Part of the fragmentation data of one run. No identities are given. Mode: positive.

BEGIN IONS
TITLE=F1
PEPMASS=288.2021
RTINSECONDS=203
107.050 309
112.086 364
130.061 335
140.080 542
175.121 999
201.103 198
212.123 186
228.114 190
228.175 223
229.153 254
243.152 307
256.109 238
271.172 359
288.201 614
END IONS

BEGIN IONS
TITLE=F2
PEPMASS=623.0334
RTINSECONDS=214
289.940 81
331.956 122
351.954 83
393.972 252
413.978 148
415.970 157
455.986 167
457.983 76
475.996 222
477.987 401
540.006 999
541.006 121
558.017 320
623.032 974
END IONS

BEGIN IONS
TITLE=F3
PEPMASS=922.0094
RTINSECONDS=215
215.143 31
229.148 38
249.160 24
251.158 27
268.157 27
271.053 29
272.136 23
315.197 23
447.213 23
458.252 22
499.160 22
790.012 27
920.459 22
922.013 999
END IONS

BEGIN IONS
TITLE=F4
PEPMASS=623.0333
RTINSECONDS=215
289.944 80
331.954 139
351.960 104
393.970 232
413.977 151
415.972 144
455.985 201
457.987 62
475.992 211
477.988 400
540.007 999
541.008 102
558.017 326
623.033 873
END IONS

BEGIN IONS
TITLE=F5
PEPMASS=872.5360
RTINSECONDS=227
227.148 51
317.225 100
335.234 629
336.236 151
353.245 129
410.268 999
411.273 242
412.274 57
428.277 574
429.279 208
446.291 101
447.291 48
464.300 100
482.308 71
END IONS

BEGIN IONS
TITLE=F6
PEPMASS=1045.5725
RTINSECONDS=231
337.250 119
460.252 314
462.266 999
463.271 302
478.262 635
479.262 182
480.276 498
481.278 135
496.271 354
498.286 336
514.282 319
516.297 150
532.294 297
538.282 150
END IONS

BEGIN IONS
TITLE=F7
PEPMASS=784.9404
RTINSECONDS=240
337.246 172
413.265 82
462.267 999
463.268 277
480.276 378
481.280 126
498.290 255
499.289 108
502.257 114
516.299 102
520.270 233
538.281 996
539.285 308
540.284 109
END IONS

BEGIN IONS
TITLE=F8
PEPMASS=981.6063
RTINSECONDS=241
337.253 297
338.255 65
412.283 414
413.287 115
430.295 285
431.293 75
448.304 63
462.265 999
463.268 297
464.269 87
466.314 73
480.275 322
481.279 113
498.290 157
END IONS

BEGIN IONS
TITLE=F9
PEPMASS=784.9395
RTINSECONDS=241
337.249 178
413.268 111
462.266 999
463.270 338
464.272 86
480.276 366
481.282 127
498.289 223
502.264 109
516.296 69
520.269 223
538.280 941
539.282 298
540.277 85
END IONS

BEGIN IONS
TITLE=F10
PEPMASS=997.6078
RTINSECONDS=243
335.238 75
337.252 152
410.269 161
426.263 65
428.278 167
446.288 196
462.266 999
463.270 313
464.280 99
480.277 373
481.283 112
482.310 102
498.290 173
516.298 60
END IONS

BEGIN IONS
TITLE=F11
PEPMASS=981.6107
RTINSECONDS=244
337.252 266
338.255 96
412.284 313
413.286 92
430.296 311
431.298 84
448.306 69
462.266 999
463.270 301
464.264 130
466.314 75
480.277 310
481.282 118
498.290 173
END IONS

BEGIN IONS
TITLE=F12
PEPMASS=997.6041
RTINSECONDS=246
335.237 157
337.250 184
410.267 389
428.277 593
429.281 146
446.288 478
447.293 122
462.266 999
463.270 304
464.298 448
465.302 131
480.278 418
482.309 326
498.288 215
END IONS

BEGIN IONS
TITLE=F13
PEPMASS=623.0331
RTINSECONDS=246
289.942 69
331.955 122
351.961 82
393.971 226
413.979 150
415.972 149
455.985 175
457.985 68
475.993 208
477.989 390
540.006 990
541.009 122
558.020 326
623.033 999
END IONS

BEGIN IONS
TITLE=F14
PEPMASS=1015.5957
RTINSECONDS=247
446.291 142
462.268 999
463.271 254
464.288 381
465.290 118
480.275 772
481.279 275
482.302 439
483.309 141
498.289 796
499.287 232
516.298 587
517.298 182
997.590 117
END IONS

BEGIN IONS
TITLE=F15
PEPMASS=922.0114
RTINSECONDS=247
333.222 8
337.254 21
338.254 15
383.226 9
405.201 11
462.268 112
463.259 29
480.288 28
498.284 10
499.291 10
677.977 16
789.938 10
790.011 13
922.016 999
END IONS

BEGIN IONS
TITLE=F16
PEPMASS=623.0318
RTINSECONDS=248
289.943 59
331.954 147
351.959 100
353.956 56
393.971 242
413.978 140
415.972 169
455.987 224
475.992 246
477.989 384
540.006 999
541.009 115
558.017 306
623.032 914
END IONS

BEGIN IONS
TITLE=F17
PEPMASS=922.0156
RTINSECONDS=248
235.120 12
319.251 17
337.235 19
337.254 27
390.240 16
462.265 139
463.268 34
464.276 17
480.224 18
480.277 20
498.272 11
516.296 16
789.979 29
922.013 999
END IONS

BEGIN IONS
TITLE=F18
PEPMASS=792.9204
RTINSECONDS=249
337.249 195
338.256 64
462.265 999
463.274 345
464.258 70
480.275 344
481.263 71
481.287 78
498.283 152
499.273 54
500.211 118
518.232 57
538.281 187
554.250 63
END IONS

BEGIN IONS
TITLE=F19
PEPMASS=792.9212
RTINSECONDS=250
337.250 181
338.258 53
462.267 999
463.273 240
464.273 89
480.279 394
481.277 112
498.286 169
500.223 121
516.292 51
517.297 40
538.282 172
554.246 80
END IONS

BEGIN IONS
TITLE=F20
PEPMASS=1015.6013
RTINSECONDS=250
410.269 202
446.287 243
462.266 699
463.272 243
464.288 350
480.279 733
481.279 221
482.309 999
483.312 310
498.286 638
499.293 224
516.297 426
517.303 192
997.601 183
END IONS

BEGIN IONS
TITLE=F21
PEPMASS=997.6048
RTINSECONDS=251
255.210 441
335.236 450
410.268 897
411.269 235
428.279 724
429.282 193
446.289 669
462.266 983
463.269 282
464.300 631
480.282 417
482.310 999
483.314 292
498.288 223
END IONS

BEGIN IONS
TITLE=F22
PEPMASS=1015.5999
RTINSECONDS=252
446.291 179
462.268 941
463.273 231
464.289 350
480.278 891
481.285 282
482.309 999
483.311 279
498.288 926
499.288 254
516.298 558
517.303 176
538.282 137
997.601 153
END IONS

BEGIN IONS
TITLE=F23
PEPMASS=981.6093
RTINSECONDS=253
335.236 308
337.253 259
410.267 391
411.273 96
412.284 208
428.279 267
430.296 179
446.290 284
462.266 999
463.270 287
464.293 274
480.274 340
481.280 91
498.285 204
END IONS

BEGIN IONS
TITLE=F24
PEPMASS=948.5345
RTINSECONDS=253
335.237 400
336.241 156
337.249 291
410.266 458
411.272 194
428.278 554
429.282 201
446.290 416
462.267 999
463.269 403
464.292 323
465.297 108
480.277 330
498.282 107
END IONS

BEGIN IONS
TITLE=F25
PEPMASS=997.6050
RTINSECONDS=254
337.252 147
410.268 79
428.278 492
429.283 127
446.288 209
462.266 999
463.269 308
464.289 153
480.278 380
481.279 110
482.304 89
498.287 199
499.288 63
516.296 75
END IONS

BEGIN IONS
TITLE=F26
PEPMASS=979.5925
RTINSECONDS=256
335.236 53
337.251 147
410.267 58
428.278 110
446.288 256
447.293 78
462.266 999
463.269 284
464.294 190
480.277 389
481.280 111
498.287 218
499.289 61
516.297 67
END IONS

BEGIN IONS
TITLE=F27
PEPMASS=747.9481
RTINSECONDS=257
335.235 131
337.252 183
410.268 115
428.280 175
446.288 350
447.294 110
462.266 999
463.269 330
464.277 152
464.293 158
480.278 421
481.281 123
498.287 210
516.298 89
END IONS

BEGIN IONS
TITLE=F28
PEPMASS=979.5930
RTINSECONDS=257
335.237 61
337.251 173
410.269 60
428.277 111
446.288 263
447.292 80
462.265 999
463.269 292
464.293 228
465.301 63
480.276 351
481.281 97
498.288 175
516.296 54
END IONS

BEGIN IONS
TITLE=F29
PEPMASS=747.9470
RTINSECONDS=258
335.238 167
337.250 188
410.268 103
428.275 141
429.288 71
446.287 278
447.292 75
462.266 999
463.269 288
464.287 123
480.275 385
481.278 116
498.288 212
516.302 74
END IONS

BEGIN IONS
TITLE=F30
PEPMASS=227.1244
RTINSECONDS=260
95.089 150
158.081 300
181.100 134
183.057 140
183.104 132
185.993 130
186.091 162
191.114 142
197.089 191
199.062 134
199.122 999
200.088 138
209.774 160
213.152 130
END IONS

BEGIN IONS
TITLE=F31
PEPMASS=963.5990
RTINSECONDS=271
337.252 126
410.267 184
412.283 756
413.287 178
428.279 126
430.293 570
431.298 135
446.288 90
448.304 223
464.282 999
465.284 287
466.309 267
482.292 191
500.302 173
END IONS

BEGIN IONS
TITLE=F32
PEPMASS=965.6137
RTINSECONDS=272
337.252 188
338.255 54
412.283 999
413.286 305
430.294 665
431.297 194
448.304 241
449.308 70
464.282 790
465.285 234
466.312 276
467.318 76
482.292 145
500.303 123
END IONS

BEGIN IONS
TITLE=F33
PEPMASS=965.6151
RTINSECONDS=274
337.252 198
338.256 45
412.283 999
413.286 299
430.294 634
431.297 190
448.303 221
449.308 62
464.282 780
465.286 246
466.312 242
467.315 71
482.291 134
500.303 98
END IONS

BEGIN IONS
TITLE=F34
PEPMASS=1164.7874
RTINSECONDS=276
412.283 144
413.287 45
430.294 281
431.298 89
448.304 274
449.307 78
466.315 999
467.319 288
468.322 51
931.627 509
932.631 297
933.633 97
END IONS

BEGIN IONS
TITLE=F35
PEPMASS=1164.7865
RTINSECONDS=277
412.283 155
413.287 56
430.293 304
431.297 95
448.305 295
449.309 92
466.315 999
467.318 308
468.323 57
931.628 367
932.633 211
933.635 83
END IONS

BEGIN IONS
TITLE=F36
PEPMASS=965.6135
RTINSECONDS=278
337.251 187
338.255 51
412.283 999
413.286 286
430.294 645
431.297 185
448.303 241
449.308 67
464.281 797
465.285 234
466.312 276
467.318 76
482.291 137
500.302 123
END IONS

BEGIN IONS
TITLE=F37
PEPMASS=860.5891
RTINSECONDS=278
319.243 55
337.252 244
338.255 54
412.283 999
413.287 294
414.290 50
430.294 518
431.296 139
448.304 142
466.313 134
END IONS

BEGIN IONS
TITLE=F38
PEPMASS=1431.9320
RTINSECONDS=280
412.284 117
430.294 255
448.304 290
464.282 119
466.315 999
467.319 303
482.293 107
500.304 329
501.307 98
931.627 167
932.631 105
965.614 639
966.619 373
967.619 164
END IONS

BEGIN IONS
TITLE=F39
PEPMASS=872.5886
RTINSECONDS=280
319.241 59
337.251 240
338.252 76
412.282 999
413.287 300
414.291 44
430.293 511
431.297 158
448.303 132
449.308 41
466.314 121
END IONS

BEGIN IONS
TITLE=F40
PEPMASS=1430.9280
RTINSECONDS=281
430.296 173
448.305 211
449.310 65
466.316 869
467.319 240
482.291 63
500.304 267
501.307 79
931.627 269
932.632 150
965.614 999
966.620 577
967.621 234
968.628 66
END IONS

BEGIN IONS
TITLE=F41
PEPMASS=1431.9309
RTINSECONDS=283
412.285 152
430.294 314
448.304 320
449.308 95
464.283 138
466.315 999
467.319 308
482.293 119
500.303 340
501.307 110
931.627 162
965.616 617
966.621 362
967.620 143
END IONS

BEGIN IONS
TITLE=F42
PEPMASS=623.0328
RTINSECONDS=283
289.945 74
331.955 100
351.961 101
393.972 194
413.978 146
415.972 127
455.989 179
457.981 76
475.994 206
477.989 357
540.005 908
541.010 112
558.016 314
623.031 999
END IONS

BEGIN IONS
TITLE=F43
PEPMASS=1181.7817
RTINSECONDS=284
412.280 146
430.295 290
431.300 85
448.305 267
449.308 91
464.282 67
466.315 999
467.320 267
500.303 117
501.308 52
931.628 239
932.636 130
965.620 164
966.621 115
END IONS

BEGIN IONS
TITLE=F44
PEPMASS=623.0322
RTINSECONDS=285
289.943 61
331.954 110
351.959 91
393.970 206
413.975 135
415.973 165
455.987 210
457.984 64
475.995 205
477.990 404
540.007 999
541.008 112
558.016 362
623.031 999
END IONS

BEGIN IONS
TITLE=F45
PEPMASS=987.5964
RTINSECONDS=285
337.252 105
397.269 83
412.284 370
413.287 140
430.294 259
431.293 100
448.307 92
464.284 182
466.305 90
488.297 999
489.302 278
504.277 215
522.285 677
523.287 217
END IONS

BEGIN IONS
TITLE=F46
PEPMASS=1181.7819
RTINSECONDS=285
412.281 153
430.294 332
431.297 105
448.303 313
449.306 72
464.283 102
466.316 999
467.317 278
482.291 56
500.301 148
931.635 200
932.628 135
965.615 173
966.619 105
END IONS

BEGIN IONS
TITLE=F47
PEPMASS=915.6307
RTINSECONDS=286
337.251 200
338.256 56
339.267 61
412.283 999
413.285 283
414.298 969
415.302 244
430.294 572
431.298 155
432.309 358
433.310 87
448.304 177
466.314 186
467.318 58
END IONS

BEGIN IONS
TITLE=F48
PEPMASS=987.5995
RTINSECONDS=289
337.253 239
349.268 138
412.282 761
413.285 276
430.293 499
431.299 203
448.305 239
464.280 150
466.309 201
488.297 999
489.303 300
504.272 205
522.284 631
523.285 186
END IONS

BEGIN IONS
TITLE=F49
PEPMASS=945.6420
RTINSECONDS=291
319.241 57
337.252 266
338.255 70
412.283 235
413.287 72
426.298 999
427.302 311
430.294 144
444.309 502
445.313 139
462.320 165
466.315 60
480.331 240
481.335 70
END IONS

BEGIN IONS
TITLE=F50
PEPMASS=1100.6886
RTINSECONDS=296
319.239 62
337.252 180
338.252 45
412.184 57
412.284 999
413.290 277
430.291 716
431.296 246
432.302 54
448.308 198
449.314 95
462.268 44
466.319 188
488.290 64
END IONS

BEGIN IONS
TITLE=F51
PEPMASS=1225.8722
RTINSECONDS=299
355.262 440
356.266 147
373.270 999
374.279 263
391.285 77
394.272 161
412.283 145
525.367 72
543.380 186
544.381 74
561.389 139
579.403 135
817.586 192
818.587 85
END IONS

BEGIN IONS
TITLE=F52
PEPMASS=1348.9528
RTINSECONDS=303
414.299 580
415.303 157
432.309 999
433.313 272
450.320 680
451.323 198
899.636 207
900.640 124
END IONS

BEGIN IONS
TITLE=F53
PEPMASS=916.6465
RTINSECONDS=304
337.252 244
338.251 53
412.284 999
413.289 339
414.298 500
415.301 144
430.293 528
431.300 176
432.309 165
448.302 146
449.307 50
450.316 52
466.315 146
470.285 65
END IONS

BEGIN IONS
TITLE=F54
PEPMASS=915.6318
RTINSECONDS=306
337.251 80
412.283 405
413.287 124
414.298 999
415.301 259
430.293 246
431.297 73
432.309 313
433.312 81
448.304 83
450.319 337
451.322 92
466.315 77
468.308 94
END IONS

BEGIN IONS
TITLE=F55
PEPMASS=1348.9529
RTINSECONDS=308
414.299 362
415.302 101
432.309 337
433.313 96
450.320 999
451.323 290
452.326 45
899.635 191
900.639 110
END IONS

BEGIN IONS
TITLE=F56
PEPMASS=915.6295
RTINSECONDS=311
337.252 170
339.267 69
412.283 795
413.287 238
414.298 999
415.301 288
430.293 434
431.297 132
432.307 262
433.312 65
448.306 152
450.319 210
451.324 54
466.312 136
END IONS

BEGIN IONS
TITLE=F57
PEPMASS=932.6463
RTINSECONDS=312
337.252 196
412.283 999
413.296 576
414.300 515
415.302 115
430.294 758
431.307 449
432.310 272
448.305 292
450.320 180
466.312 455
467.317 125
484.363 113
488.296 151
END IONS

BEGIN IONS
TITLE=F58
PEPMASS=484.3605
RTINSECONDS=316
104.107 288
125.000 189
181.026 220
184.073 999
213.164 155
224.105 276
240.100 147
258.111 307
312.290 283
319.238 159
337.251 278
412.283 395
413.299 428
482.327 490
END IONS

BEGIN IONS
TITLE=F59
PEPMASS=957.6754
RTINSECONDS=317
337.250 240
412.277 137
414.299 227
415.303 85
454.330 999
455.333 367
472.340 541
473.344 143
488.294 251
489.298 130
490.294 75
490.350 154
508.362 199
509.363 76
END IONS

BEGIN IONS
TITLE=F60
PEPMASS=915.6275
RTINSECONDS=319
184.073 763
337.250 173
412.283 845
413.287 209
414.298 999
415.302 227
430.292 467
431.299 126
432.305 198
448.302 155
450.314 164
466.295 418
467.299 131
468.304 306
END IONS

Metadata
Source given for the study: animalia
Mass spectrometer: maXis
Preparation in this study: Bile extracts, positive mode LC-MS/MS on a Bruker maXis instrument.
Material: bile
Method: positive mode LC-MS/MS, maXis
Dataset: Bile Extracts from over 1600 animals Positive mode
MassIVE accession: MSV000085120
